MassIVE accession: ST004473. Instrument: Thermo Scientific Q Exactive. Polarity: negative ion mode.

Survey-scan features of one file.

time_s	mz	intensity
153	357.301	7.7e5
154	283.264	2.6e7
154	80.917	1.7e7
154	78.919	1.5e7
154	437.227	4.1e6
154	417.049	2.7e6
154	239.060	1.6e6
154	410.222	4.9e5
154	454.171	4.9e5
154	265.148	4.4e5
154	393.278	9.8e6
154	695.564	1.9e6
154	223.028	1.1e6
154	723.595	8.3e5
154	694.567	5.1e5
155	255.233	2.7e7
155	389.046	4.3e6
155	411.194	1.9e6
155	409.196	1.7e6
155	666.536	5.1e5
156	389.291	5.1e8
156	667.532	1.8e6
156	392.265	1.5e6
156	146.966	1.1e6
156	112.052	7.9e5
156	329.270	7.9e5
156	375.275	6.0e6
156	365.246	5.6e6
156	389.538	3.9e6
156	417.597	1.7e6
156	431.301	1.6e6
157	361.260	8.6e6
157	417.045	6.4e5
159	473.218	2.9e6
159	158.061	1.9e6
160	129.056	8.5e5
160	202.051	5.5e5
160	389.040	4.8e5
160	115.040	7.8e5
160	433.317	6.8e5
160	106.041	5.0e5
161	89.024	1.5e6
161	115.921	4.9e5
163	169.098	5.4e5
163	135.045	7.3e5
163	190.051	5.3e5
163	174.056	5.1e5
166	144.045	5.3e6
167	463.328	5.8e5
167	122.033	4.5e5
169	146.025	5.6e5
175	345.088	9.4e5
178	159.056	1.2e6
179	134.895	3.8e6
179	92.928	2.0e6
179	94.925	1.4e6
179	136.892	1.2e6
179	96.970	8.3e5
179	135.895	4.5e5
181	208.935	2.0e6
181	210.932	8.0e5
184	141.017	2.6e6
185	99.006	5.0e5
187	130.087	2.0e6
187	116.072	1.1e6
187	106.041	4.6e5
193	94.981	3.4e6
194	85.999	2.1e6
194	157.998	4.7e5
195	83.025	5.8e5
197	157.997	5.2e5
201	157.998	6.0e5
201	158.125	5.8e5
203	158.124	8.1e5
204	155.062	1.5e6
206	130.066	2.5e6
207	158.061	6.7e7
207	144.045	1.3e7
207	129.056	2.0e6
209	158.125	4.7e5
210	126.905	6.1e5
212	283.264	8.4e6
212	281.249	1.5e6
213	158.125	6.0e5
214	95.025	4.8e5
215	157.998	5.1e5
216	157.998	5.3e5
217	269.249	4.5e5
218	253.217	1.1e6
218	158.125	5.3e5
221	255.233	1.4e7
224	293.176	4.5e5
224	213.052	1.1e6
227	241.217	9.8e5
232	112.052	8.8e5
234	146.966	6.3e5
236	227.202	1.8e6
237	135.045	8.6e5
238	159.056	1.1e6
238	325.184	9.8e5
239	160.040	1.1e6
239	167.061	6.2e5
239	265.148	5.7e5
239	199.170	2.2e6
239	339.200	6.4e5
239	297.153	5.5e5
240	311.169	1.1e6
241	269.212	6.3e5
241	166.051	5.9e5
243	345.088	1.4e6
243	171.139	9.8e5
243	163.076	7.4e5
243	171.056	7.4e5
243	87.009	5.9e5
243	146.025	4.5e5
244	190.051	2.0e6
244	174.056	1.9e6
244	172.040	1.9e6
244	218.046	8.6e5
244	169.098	7.9e5
244	142.087	5.7e5
244	333.092	4.6e5
244	146.061	4.4e5
245	241.073	3.9e6
245	152.035	1.4e6
245	182.046	1.3e6
245	87.973	8.2e5
245	145.041	6.9e5
245	164.035	6.7e5
245	265.075	6.4e5
245	89.970	6.4e5
245	214.072	4.7e5
247	95.025	5.1e6
247	101.061	6.0e5
251	87.045	4.5e5
253	94.981	1.6e6
253	119.017	5.1e5
254	155.002	1.0e6
254	141.017	6.7e5
256	134.895	1.0e6
257	121.041	1.4e6
257	106.041	4.8e5
259	96.970	6.5e5
263	406.167	8.9e6
276	205.062	4.5e5
323	328.485	7.1e5
348	106.041	5.5e5
355	328.485	9.9e5
378	204.043	1.7e6
378	166.051	6.9e5
380	168.067	7.3e6
380	150.056	2.8e6
380	138.056	5.3e5
381	206.040	5.7e5
398	201.055	5.9e5
418	355.985	1.8e6
418	498.991	7.6e5
418	497.659	6.8e5
418	695.334	5.6e5
418	302.981	4.6e5
420	140.976	1.1e7
420	142.973	1.1e7
420	195.976	8.9e6
420	70.946	7.6e6
420	193.979	6.7e6
420	87.973	6.5e6
420	72.943	5.7e6
420	89.970	4.5e6
420	197.973	4.3e6
420	144.970	3.4e6
420	329.483	2.4e6
420	123.949	2.2e6
420	125.946	2.2e6
420	354.986	2.0e6
420	330.482	1.8e6
420	246.982	1.3e6
420	106.923	1.2e6
420	108.920	1.2e6
420	327.486	1.0e6
420	199.970	9.7e5
420	407.989	9.4e5
420	383.485	7.8e5
420	91.967	7.3e5
420	408.988	6.6e5
420	353.988	6.4e5
420	436.488	5.9e5
420	838.007	5.6e5
420	694.668	5.4e5
420	437.487	5.3e5
420	694.002	5.2e5
420	488.493	5.1e5
420	332.479	5.0e5
420	110.917	4.6e5
421	301.983	2.7e6
421	248.979	2.2e6
421	356.983	2.2e6
421	303.980	2.1e6
421	328.485	1.8e6
421	462.990	1.7e6
421	409.986	1.5e6
421	250.977	1.4e6
421	331.480	1.2e6
421	299.986	1.1e6
421	74.940	1.1e6
421	357.982	1.1e6
421	460.993	8.6e5
421	382.486	7.9e5
421	515.992	7.6e5
421	358.980	7.5e5
421	305.977	7.4e5
421	461.991	7.2e5
421	127.943	6.9e5
421	489.491	6.8e5
421	490.490	6.8e5
421	498.325	6.6e5
421	384.483	5.7e5
421	491.488	5.6e5
421	381.488	5.3e5
421	435.489	4.6e5
423	117.019	3.4e6
423	128.035	2.5e6
423	123.048	2.2e6
423	159.086	1.6e6
423	145.070	9.8e5
423	108.029	9.7e5
423	158.082	9.4e5
423	131.035	8.2e5
423	145.051	5.2e5
424	77.015	1.3e6
424	187.097	7.9e5
424	116.035	4.7e5
424	173.082	4.6e5
425	101.024	3.7e6
425	75.008	1.5e6
425	92.034	1.4e6
425	129.056	1.1e6
427	92.928	3.7e6
427	94.925	2.5e6
427	73.029	1.0e6
427	283.264	9.4e5
427	115.040	6.3e5
428	255.233	1.8e6
428	115.076	6.5e5
428	90.019	6.3e5
428	87.045	5.2e5
428	105.038	4.9e5
430	204.043	1.2e6
430	101.061	6.0e5
430	166.051	5.9e5
430	164.035	5.5e5
431	219.037	6.5e6
431	221.034	2.1e6
431	134.895	2.1e6
431	190.037	1.5e6
431	182.930	1.2e6
431	234.048	9.7e5
431	155.911	7.0e5
431	136.892	6.4e5
431	96.970	6.2e5
431	218.034	4.9e5
433	208.934	9.2e5
433	209.949	6.6e5
434	126.905	4.5e5
435	118.041	8.0e5
435	157.123	7.1e5
437	183.060	6.2e5
438	136.052	5.0e5
441	279.039	1.5e6
441	243.062	6.7e5
441	106.041	4.6e5
444	142.051	5.0e5
447	143.108	7.2e5
447	134.047	4.7e5
463	89.024	2.5e6
463	157.037	1.0e6
466	103.040	9.8e6
498	218.103	4.5e7
498	281.099	2.8e6
498	437.214	1.8e6
498	254.080	9.6e5
498	146.082	8.8e5
498	171.114	8.1e5
498	300.106	5.7e5
502	144.103	4.7e5
517	83.025	5.6e5
518	164.138	9.8e5
521	203.082	1.9e7
521	190.037	1.9e6
521	116.050	1.2e6
521	285.086	4.7e5
522	121.029	2.7e6
522	246.075	2.6e6
522	146.966	1.4e6
522	116.035	6.3e5
522	204.064	5.8e5
524	164.072	1.9e8
524	147.045	8.1e6
524	351.133	7.6e5
524	165.069	6.7e5
524	445.091	6.2e5
525	340.034	9.4e5
525	129.056	5.4e5
527	164.004	2.3e6
527	123.902	6.8e5
528	126.905	4.6e5
531	164.138	1.7e6
531	115.076	4.8e5
532	142.020	6.0e5
535	156.991	4.6e5
545	130.104	5.7e5
545	99.007	4.5e5
546	119.017	1.9e6
546	306.049	1.1e6
546	170.080	6.7e5
548	130.087	4.7e8
548	212.090	4.3e6
548	131.084	1.7e6
548	283.164	1.5e6
548	377.123	8.7e5
548	261.182	7.2e5
548	226.075	7.2e5
549	288.077	5.2e5
551	130.040	5.7e6
556	130.135	3.3e6
556	130.040	2.7e6
558	106.041	5.2e5
562	130.135	1.5e6
576	130.135	5.8e6
576	128.035	3.9e6
576	130.039	3.5e6
576	169.098	7.4e5
577	212.090	3.6e6
577	283.164	1.6e6
577	306.049	8.1e5
577	226.075	6.9e5
577	261.182	5.0e5
577	116.928	4.6e5
579	130.087	4.4e8
579	131.084	1.5e6
579	170.080	5.7e5
579	377.123	5.0e5
580	288.077	5.6e5
582	130.040	5.4e6
584	130.040	2.9e6
593	130.040	1.2e6
599	148.044	1.6e7
599	230.047	6.8e5
604	217.003	4.3e6
604	234.976	4.8e5
604	130.040	4.6e5
606	141.017	1.2e7
606	201.025	1.9e6
607	130.135	4.9e5
609	174.992	1.0e6
611	298.160	2.9e6
614	196.061	3.7e6
614	199.969	2.5e6
614	99.006	1.0e6
614	149.047	4.6e5
616	165.019	2.1e6
616	316.117	7.4e5
616	187.098	4.7e5
617	265.083	1.8e6
617	116.929	1.7e6
617	284.145	8.6e5
617	194.906	7.5e5
619	134.895	6.4e5
629	146.966	1.4e6
629	400.112	8.3e5
629	124.007	6.3e5
630	180.067	9.6e7
630	163.040	1.6e6
630	119.050	1.6e6
632	383.123	3.6e6
632	202.049	1.8e6
632	262.070	1.7e6
632	265.044	1.2e6
632	93.035	1.0e6
632	361.141	5.6e5
632	115.076	5.1e5
633	179.990	9.4e5
633	405.104	5.5e5
634	179.990	7.8e5
639	180.144	8.9e5
647	357.109	1.9e6
653	116.072	2.3e8
653	117.075	1.4e7
653	198.075	1.5e6
653	156.064	5.2e5
654	94.981	4.3e6
661	116.112	2.0e6
663	116.112	1.5e6
663	83.025	5.5e5
673	116.111	4.6e5
680	194.906	5.7e5
681	134.895	3.5e6
681	136.892	1.1e6
684	285.002	6.9e5
687	248.072	8.5e6
690	247.068	6.3e5
